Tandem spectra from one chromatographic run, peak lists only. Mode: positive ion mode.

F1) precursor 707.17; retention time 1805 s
336.397 19
413.317 19
433.092 29
533.626 23
570.904 18
578.476 19
587.524 100
604.432 19
613.458 30
639.301 20
646.421 24
660.936 29
662.210 19
663.405 19
670.262 18
688.573 28
689.243 82
707.165 97

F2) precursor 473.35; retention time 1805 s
278.184 11
359.350 11
371.240 15
373.206 12
404.770 13
411.278 16
413.204 94
414.043 13
414.917 15
428.292 16
429.132 33
430.181 12
431.314 100
441.221 10
445.402 10
454.376 15
455.264 100
456.096 42

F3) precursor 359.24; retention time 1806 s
191.177 10
272.327 10
273.145 12
274.139 13
286.218 12
299.098 15
301.192 13
302.206 12
313.191 14
314.230 21
315.102 28
316.318 13
317.165 13
331.140 22
332.177 11
340.182 25
341.173 100
342.075 62

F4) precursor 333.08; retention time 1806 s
176.210 10
247.999 10
261.119 11
271.249 20
272.196 14
273.043 11
274.188 11
275.016 11
286.226 12
287.100 23
288.212 29
289.212 28
290.210 12
304.203 15
305.085 30
314.133 76
315.111 100
316.090 22

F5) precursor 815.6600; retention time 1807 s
379.074 29
453.228 47
469.405 27
505.215 37
519.030 33
523.324 31
557.452 41
607.417 39
625.258 61
687.496 29
701.723 24
711.300 70
725.370 23
729.543 23
757.171 100
757.758 53
797.248 37
797.984 33

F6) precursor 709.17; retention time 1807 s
235.966 8
314.996 6
367.265 6
373.100 10
467.866 6
548.608 6
588.678 13
589.551 8
607.429 12
608.615 6
637.339 10
651.260 7
662.427 10
663.364 100
664.404 18
665.292 13
690.109 8
690.909 16

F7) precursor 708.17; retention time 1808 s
464.315 9
498.411 10
523.486 9
552.316 9
581.445 14
587.458 48
588.343 35
606.957 11
607.608 10
626.233 9
634.307 9
639.829 10
649.626 11
663.275 100
689.406 33
690.316 29
691.086 13
692.096 10

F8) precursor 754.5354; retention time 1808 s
349.992 2
423.999 3
476.445 3
492.329 3
571.366 15
589.604 2
610.468 3
613.314 3
626.274 2
671.476 2
676.346 2
686.328 3
693.528 3
695.296 100
695.915 3
710.461 5
726.727 2
736.589 5

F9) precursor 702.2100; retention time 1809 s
334.940 35
340.945 46
371.135 28
428.995 100
445.054 40
450.361 32
467.439 31
487.109 49
521.154 36
525.251 27
550.114 30
615.561 30
638.322 29
658.281 61
683.376 46
684.256 60
684.857 63
692.993 42

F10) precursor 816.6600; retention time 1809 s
294.098 27
432.531 26
444.740 17
447.823 17
484.329 12
526.135 14
529.408 20
540.434 24
556.100 14
557.110 22
686.696 18
737.703 14
753.796 15
758.371 62
773.131 20
774.555 100
780.764 19
798.603 12

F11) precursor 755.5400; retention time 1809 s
363.954 8
441.179 7
492.231 5
519.229 7
571.401 13
572.369 19
579.346 5
585.296 7
627.095 10
695.384 28
696.403 100
711.313 9
717.473 5
719.258 5
727.847 5
737.122 8
738.505 10
755.529 34

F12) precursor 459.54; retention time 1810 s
343.331 9
346.423 19
360.080 12
363.150 10
371.118 9
390.996 25
398.114 20
413.258 17
414.293 13
415.377 18
416.286 19
417.496 10
418.309 10
423.034 17
431.241 18
432.131 15
441.153 100
442.285 88

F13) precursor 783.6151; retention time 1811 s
421.852 13
439.094 12
447.239 27
460.353 15
475.173 14
477.738 13
498.215 19
540.227 13
568.801 19
631.588 22
647.564 15
681.568 26
713.180 27
715.698 21
739.560 13
751.671 15
765.586 100
766.437 17

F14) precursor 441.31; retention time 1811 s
284.206 18
315.239 13
316.088 17
326.331 13
356.174 16
373.190 14
379.326 16
383.033 32
395.095 27
397.119 62
398.347 33
399.257 14
405.165 16
409.280 14
410.186 14
413.225 17
423.218 100
424.288 55

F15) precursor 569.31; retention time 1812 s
289.146 11
352.385 12
426.197 12
433.109 13
442.101 19
444.851 12
487.153 12
501.177 20
507.315 12
509.131 11
511.238 17
523.098 21
524.152 17
525.202 39
526.121 31
550.252 24
551.309 100
552.253 15

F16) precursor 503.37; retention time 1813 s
193.013 15
301.097 13
329.215 14
376.388 11
429.229 13
435.107 14
441.246 17
445.090 13
447.194 12
457.299 20
459.203 35
460.382 26
467.332 19
475.428 12
476.134 14
485.209 80
486.047 38
487.193 100

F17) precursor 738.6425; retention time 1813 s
388.268 42
393.244 51
427.172 51
461.124 49
507.315 41
521.022 45
524.815 43
539.326 54
602.951 50
607.440 45
653.172 45
681.411 59
682.933 44
692.866 63
694.465 67
708.603 44
720.410 100
721.003 76

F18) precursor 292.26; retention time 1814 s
166.098 4
204.051 4
205.047 3
219.126 100
220.038 5
232.096 6
233.205 4
236.271 5
246.130 10
247.018 6
248.106 10
249.084 7
250.148 5
264.157 5
265.293 3
274.166 46
275.177 15
276.188 4

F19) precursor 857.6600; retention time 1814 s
349.263 30
380.251 26
391.072 24
507.107 33
509.184 31
534.880 30
569.420 46
583.302 24
652.636 42
695.187 28
753.571 58
757.412 28
809.528 46
811.293 43
812.182 57
815.302 100
830.472 26
839.605 95

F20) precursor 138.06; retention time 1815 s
56.052 8
59.029 5
93.000 2
94.939 8
95.952 49
96.915 100
109.048 5
110.014 48
111.089 42
121.037 29
122.997 7

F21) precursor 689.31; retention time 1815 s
506.291 36
513.342 44
561.182 30
563.133 45
588.527 27
589.662 26
604.419 34
629.304 46
631.204 34
642.641 51
643.183 37
646.372 67
657.475 42
659.899 30
660.483 29
669.289 30
670.387 75
671.238 100

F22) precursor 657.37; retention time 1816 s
317.125 18
344.050 18
365.198 25
375.325 14
520.856 29
523.158 22
530.456 24
553.388 14
575.119 20
577.244 14
589.045 15
597.416 24
613.399 57
614.472 22
621.514 16
630.307 19
639.085 100
640.060 27

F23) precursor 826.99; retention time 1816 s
341.130 26
426.150 23
491.213 33
491.973 27
521.179 40
622.108 30
623.216 22
633.211 36
651.431 22
681.281 38
685.656 24
699.250 100
700.976 40
739.640 23
758.542 30
797.308 23
808.460 62
809.045 32

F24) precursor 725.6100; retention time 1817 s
391.428 7
431.129 100
432.372 6
445.343 9
449.058 13
470.314 7
519.607 14
563.067 11
579.527 10
589.951 7
597.356 9
657.002 7
667.333 6
679.027 7
681.813 15
683.354 9
707.214 9
707.800 10

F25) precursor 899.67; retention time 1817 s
351.101 28
410.722 96
535.018 52
546.413 50
556.154 28
626.337 30
678.160 37
709.299 56
729.065 45
729.572 43
762.632 30
771.134 44
781.059 29
793.427 31
795.593 29
839.580 51
865.268 100
868.531 29

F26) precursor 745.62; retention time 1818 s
355.239 14
357.383 12
361.193 17
397.254 12
419.122 14
581.283 12
609.238 14
659.493 14
660.504 30
661.559 14
675.689 12
677.439 20
683.393 27
689.279 16
690.268 14
701.352 45
727.195 100
728.911 23

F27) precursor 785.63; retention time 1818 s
431.181 35
451.157 49
529.208 40
549.475 57
609.350 33
611.257 46
616.409 62
657.387 100
682.862 38
683.377 64
722.067 63
723.476 34
725.240 71
727.878 34
741.605 84
743.517 46
766.318 43
767.012 83

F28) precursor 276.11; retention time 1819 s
174.160 13
189.038 14
190.145 11
202.138 15
203.082 11
204.182 11
216.177 17
217.198 19
218.078 14
230.186 20
232.210 21
233.158 12
234.068 17
246.228 15
248.197 29
257.152 16
258.081 100
259.150 21

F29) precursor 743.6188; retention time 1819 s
284.178 44
367.036 40
389.132 35
390.947 33
391.461 33
403.900 35
504.341 28
506.955 36
562.735 27
606.884 37
615.354 71
686.153 29
697.217 28
699.503 59
700.551 38
708.451 41
725.331 100
726.474 77

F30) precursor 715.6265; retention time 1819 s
387.930 50
408.388 37
437.099 45
462.314 37
579.480 50
595.208 52
611.461 45
647.262 53
655.202 52
655.819 37
657.548 95
669.222 52
671.278 100
677.162 36
694.567 45
697.200 73
697.724 37
698.383 63

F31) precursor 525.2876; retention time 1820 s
299.251 19
321.900 15
357.243 27
412.313 19
419.219 17
431.089 24
437.371 17
457.246 37
463.341 15
464.519 17
465.282 30
479.191 25
481.188 100
482.301 36
489.135 18
498.047 19
507.029 81
508.258 29

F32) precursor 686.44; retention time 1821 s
356.323 29
371.372 27
452.206 29
467.537 27
499.425 44
532.920 34
549.289 31
559.290 42
562.369 30
618.327 86
639.993 52
642.360 69
650.323 51
651.335 31
657.889 31
659.280 28
667.370 85
668.206 100

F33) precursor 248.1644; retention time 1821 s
124.924 8
176.099 9
188.069 16
189.242 14
190.125 14
201.985 25
203.051 8
204.008 14
205.112 22
206.100 15
212.130 9
216.002 7
218.233 8
219.998 26
229.197 9
230.125 100
231.054 29
233.114 15

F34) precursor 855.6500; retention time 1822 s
325.307 6
441.210 4
493.204 6
495.185 3
538.187 4
574.088 3
611.093 4
644.667 5
723.355 4
727.442 6
770.699 5
775.987 7
806.908 4
819.214 7
836.586 17
837.225 8
837.758 5
855.641 100

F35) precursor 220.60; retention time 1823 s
135.971 13
149.952 13
160.029 11
161.080 13
161.948 22
163.090 14
164.003 11
164.828 10
176.132 25
177.049 18
178.097 26
179.016 38
192.022 21
193.107 16
202.129 100
203.078 93
204.159 59
205.116 18

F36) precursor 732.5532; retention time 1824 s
264.829 18
385.168 16
398.167 23
412.402 21
435.324 21
445.144 24
464.341 19
526.358 28
548.200 18
572.537 20
574.089 22
596.133 30
664.019 33
678.317 18
686.459 27
688.377 23
704.489 28
714.500 100

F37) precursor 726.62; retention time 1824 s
283.227 18
407.046 14
431.181 23
432.195 100
435.059 13
450.038 30
472.825 19
474.388 16
531.333 13
535.346 12
545.323 13
576.570 18
679.623 18
680.187 39
680.770 22
682.418 19
708.409 33
717.033 14

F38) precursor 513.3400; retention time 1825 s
346.091 12
354.256 20
363.152 19
418.997 23
445.324 14
451.169 33
454.289 22
454.794 14
466.121 12
467.102 27
468.501 24
469.386 24
470.396 23
477.107 19
485.360 16
494.775 15
495.322 100
496.159 65

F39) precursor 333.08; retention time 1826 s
260.240 15
270.258 11
271.066 12
272.151 22
272.940 17
274.240 14
275.055 11
287.042 22
288.214 17
289.110 31
290.150 12
291.235 11
297.120 12
304.210 13
305.098 40
314.205 56
315.121 100
316.136 30

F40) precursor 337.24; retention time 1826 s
237.080 9
253.086 13
269.227 9
276.986 19
278.300 32
279.045 9
282.031 9
291.177 12
292.303 11
293.223 31
294.144 24
295.199 32
296.183 11
309.125 31
310.212 27
319.105 100
320.142 52
322.250 9

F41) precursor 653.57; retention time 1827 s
355.321 19
382.998 29
383.659 25
389.175 37
401.292 29
479.380 16
507.366 24
525.330 37
537.380 17
565.524 19
585.049 16
585.656 15
607.001 22
609.435 100
621.432 20
634.611 17
635.406 67
636.426 62

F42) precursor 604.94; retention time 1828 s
203.867 18
273.315 20
389.328 22
403.056 19
459.169 38
477.372 57
502.336 27
517.281 40
519.509 20
520.315 20
532.991 23
545.399 29
559.160 37
560.092 19
561.108 67
569.099 28
586.422 66
587.376 100

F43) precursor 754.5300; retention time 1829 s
324.084 3
342.405 3
379.177 3
412.013 2
476.395 3
527.078 3
540.132 3
571.409 33
593.285 4
627.079 4
685.934 5
686.798 3
695.321 100
696.200 4
709.353 4
711.061 3
736.378 7
737.389 6

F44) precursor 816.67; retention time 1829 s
309.044 42
371.084 35
440.407 39
444.157 31
472.459 70
478.007 41
535.359 39
712.116 54
726.569 38
736.439 46
757.085 37
758.459 100
770.170 78
773.406 32
774.630 52
776.343 62
778.276 38
798.308 71

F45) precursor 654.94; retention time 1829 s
269.144 22
306.132 24
310.297 19
341.920 24
361.178 31
389.138 29
475.082 20
487.146 29
527.273 60
535.319 30
557.400 22
567.929 19
608.372 29
609.052 24
610.267 19
611.176 75
636.253 100
637.276 74

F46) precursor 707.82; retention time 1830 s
371.441 50
377.311 27
533.499 23
548.318 29
549.335 28
561.241 36
577.464 19
587.475 44
588.423 41
619.234 20
622.303 45
628.245 26
635.329 35
639.346 29
654.557 24
689.422 100
690.777 28
698.981 19

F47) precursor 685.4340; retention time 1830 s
367.986 19
372.991 31
397.416 21
450.268 20
479.159 21
502.384 20
557.702 26
603.343 26
611.086 22
623.326 30
638.942 27
639.543 28
641.195 55
642.470 19
656.732 21
657.431 51
667.328 100
668.441 32

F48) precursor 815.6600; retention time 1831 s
367.174 15
409.278 12
425.055 10
475.386 14
539.107 21
625.153 16
690.838 13
710.911 13
711.426 11
715.427 12
725.429 10
743.144 10
755.452 12
757.397 100
768.784 34
773.422 10
797.473 32
798.153 26

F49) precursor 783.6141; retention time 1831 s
348.212 23
359.270 49
449.191 41
461.136 30
473.067 26
630.360 24
655.467 86
656.582 32
658.403 30
681.557 24
711.420 48
714.818 52
723.002 39
725.453 29
737.019 100
747.451 24
765.167 86
765.710 70

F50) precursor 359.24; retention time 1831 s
218.055 10
270.197 11
278.139 12
300.055 14
301.021 13
302.093 11
313.191 15
314.197 29
315.146 24
316.267 29
318.078 10
328.334 12
331.303 24
332.123 23
340.286 20
341.214 100
342.199 96
343.108 14

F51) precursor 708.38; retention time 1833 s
292.148 7
342.356 7
449.031 9
516.979 12
520.670 8
572.168 12
588.635 11
607.518 19
609.648 6
635.419 10
639.961 11
648.410 15
663.345 100
664.476 7
665.434 9
667.373 11
690.561 17
691.563 9

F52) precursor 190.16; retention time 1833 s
119.946 52
121.090 39
132.061 8
133.950 35
137.053 7
145.017 7
146.023 18
147.165 24
147.996 100
148.984 78
149.924 7
159.906 10
162.131 57
163.204 7
172.066 89
173.156 69
175.108 53
176.107 10

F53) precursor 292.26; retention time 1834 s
192.116 3
204.066 4
207.095 3
219.154 100
220.166 4
232.178 7
233.167 5
234.022 3
236.042 3
246.173 6
248.203 5
249.214 3
250.278 5
251.080 4
264.206 7
265.238 4
274.158 34
275.133 12

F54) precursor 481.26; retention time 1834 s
305.253 15
393.196 18
398.228 15
408.270 18
413.140 32
419.157 16
421.066 16
423.300 16
435.179 17
437.279 62
438.349 47
439.187 16
445.179 20
452.277 21
453.434 25
462.355 72
463.221 100
464.272 53

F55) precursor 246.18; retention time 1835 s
138.059 8
160.032 8
162.179 12
186.991 19
190.044 24
201.118 17
202.204 22
203.160 18
203.983 27
205.115 9
215.020 20
216.126 21
216.964 10
218.072 20
228.125 100
229.079 30
230.058 15
232.019 8

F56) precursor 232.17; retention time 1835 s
147.019 9
160.072 15
162.117 17
172.129 14
174.126 28
176.108 18
185.992 17
188.098 31
189.145 16
190.078 26
191.195 21
201.083 12
202.147 11
203.105 15
204.036 42
214.126 100
215.000 38
217.152 34

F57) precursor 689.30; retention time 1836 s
367.248 24
377.290 17
389.406 17
416.277 30
494.289 23
498.494 21
543.083 19
561.588 34
575.163 18
602.146 32
642.992 55
644.260 28
645.254 47
653.257 26
660.752 18
670.306 28
671.389 100
672.421 41

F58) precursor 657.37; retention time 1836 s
309.050 18
441.238 18
508.202 24
512.347 15
530.205 21
531.795 20
561.083 16
583.090 18
585.504 19
589.550 25
597.474 22
613.330 100
614.602 35
616.066 17
628.918 24
638.651 36
639.327 46
640.378 25

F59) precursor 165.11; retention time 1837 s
58.940 5
82.931 42
106.860 3
120.048 4
120.976 4
121.864 16
123.019 28
124.052 87
132.900 3
137.170 7
138.178 7
147.097 20
148.030 100
150.030 6

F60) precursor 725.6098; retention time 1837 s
419.196 13
431.199 100
445.168 11
447.344 17
472.132 37
497.494 11
537.579 10
583.321 11
589.359 10
609.188 15
614.944 14
663.229 12
667.270 12
679.081 13
681.312 25
682.779 12
707.266 11
707.895 18

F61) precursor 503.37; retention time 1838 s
343.189 10
345.021 12
375.203 12
387.215 15
405.379 11
415.414 17
429.327 12
434.676 11
441.075 14
442.171 10
445.230 22
457.371 12
459.249 37
461.236 10
467.055 16
485.148 100
486.211 39
487.197 99

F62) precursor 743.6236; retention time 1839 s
256.138 10
379.363 10
417.139 10
483.044 27
553.383 17
561.172 10
606.652 9
615.274 11
616.441 12
675.125 24
681.300 15
696.970 9
699.368 18
706.594 9
713.081 9
725.369 100
726.127 19
727.893 13

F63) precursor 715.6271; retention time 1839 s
407.218 31
434.454 29
444.895 27
569.358 57
595.001 33
595.552 36
599.603 28
624.417 28
656.558 32
657.347 26
669.460 51
671.262 60
672.033 35
673.910 36
679.115 42
685.213 41
697.310 100
698.309 32

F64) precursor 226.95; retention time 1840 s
152.089 3
158.855 100
166.002 3
167.042 4
170.025 3
183.070 3
184.066 7
185.105 5
197.172 3
198.085 9
199.093 6
200.110 3
208.147 18
209.099 15
210.116 10
211.043 4
211.997 6
218.252 3

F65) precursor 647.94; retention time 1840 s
347.284 17
451.022 19
475.407 20
519.361 34
549.130 24
555.184 28
569.413 18
579.419 38
589.241 34
590.353 22
591.508 18
601.262 100
602.094 36
603.353 31
604.384 49
620.295 23
629.315 46
630.284 39

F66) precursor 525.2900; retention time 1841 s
234.268 8
351.326 8
379.151 11
393.183 12
454.141 10
457.319 17
463.189 9
465.425 13
469.307 8
479.137 20
481.152 42
483.495 9
497.247 15
498.202 8
506.208 21
506.776 15
507.293 100
508.259 22

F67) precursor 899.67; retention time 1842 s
444.160 40
449.954 66
459.289 53
481.828 40
511.296 41
547.001 60
595.647 35
641.146 34
665.432 32
678.648 38
737.357 71
771.459 56
779.848 79
786.245 72
813.746 39
830.983 41
841.326 48
853.005 100

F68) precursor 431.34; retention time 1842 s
179.216 5
359.187 6
362.754 41
370.250 5
371.128 8
372.229 10
373.124 7
385.121 8
386.157 11
387.187 12
388.082 12
389.233 8
390.238 5
395.036 8
400.014 5
403.108 8
413.222 100
414.168 19

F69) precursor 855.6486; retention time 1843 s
377.179 24
441.397 30
461.465 29
507.024 51
529.182 45
553.139 75
576.288 27
599.651 23
619.455 42
646.983 26
688.200 34
713.196 33
718.610 38
727.412 43
728.975 44
811.497 50
827.525 31
837.540 100

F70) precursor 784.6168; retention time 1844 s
337.196 40
367.263 33
505.417 39
523.847 42
590.548 30
612.385 61
638.213 29
647.661 79
665.527 41
671.150 40
737.811 42
738.552 66
739.484 54
740.468 82
756.610 53
765.516 39
766.154 49
766.662 100

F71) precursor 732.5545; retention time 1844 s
321.054 19
402.269 25
419.225 20
460.386 30
470.237 39
507.219 25
531.425 26
535.333 20
589.260 26
670.314 70
684.389 21
685.897 36
688.425 86
689.368 34
696.531 35
704.312 35
714.405 100
715.067 77

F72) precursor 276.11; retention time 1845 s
138.082 8
188.194 10
203.115 9
204.256 8
206.117 7
216.070 15
217.111 13
218.134 18
230.128 27
232.212 20
233.244 10
234.119 14
244.091 8
246.106 8
248.176 25
258.094 100
259.079 18
261.216 13

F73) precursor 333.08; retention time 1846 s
234.183 14
250.300 12
260.169 15
271.064 18
272.291 15
272.977 13
274.214 22
286.241 15
287.111 36
288.192 30
289.241 46
290.354 16
297.109 20
304.103 18
305.016 36
314.181 48
315.139 100
316.168 43

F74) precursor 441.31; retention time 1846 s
226.829 15
309.031 12
356.334 12
373.053 39
379.299 13
381.049 25
381.729 15
382.776 13
395.116 21
396.109 21
397.300 39
399.018 20
405.166 14
413.183 15
422.337 18
423.241 100
424.284 59
441.313 21

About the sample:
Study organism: Coral reef sea water
Instrument: 7T LTQ FT Ultra, Thermo Fisher Scientific
Setting: near-shore hard bottom reef
Method: reverse phase LC, positive ESI, FT-ICR
Treatment: off reef seawater
Material: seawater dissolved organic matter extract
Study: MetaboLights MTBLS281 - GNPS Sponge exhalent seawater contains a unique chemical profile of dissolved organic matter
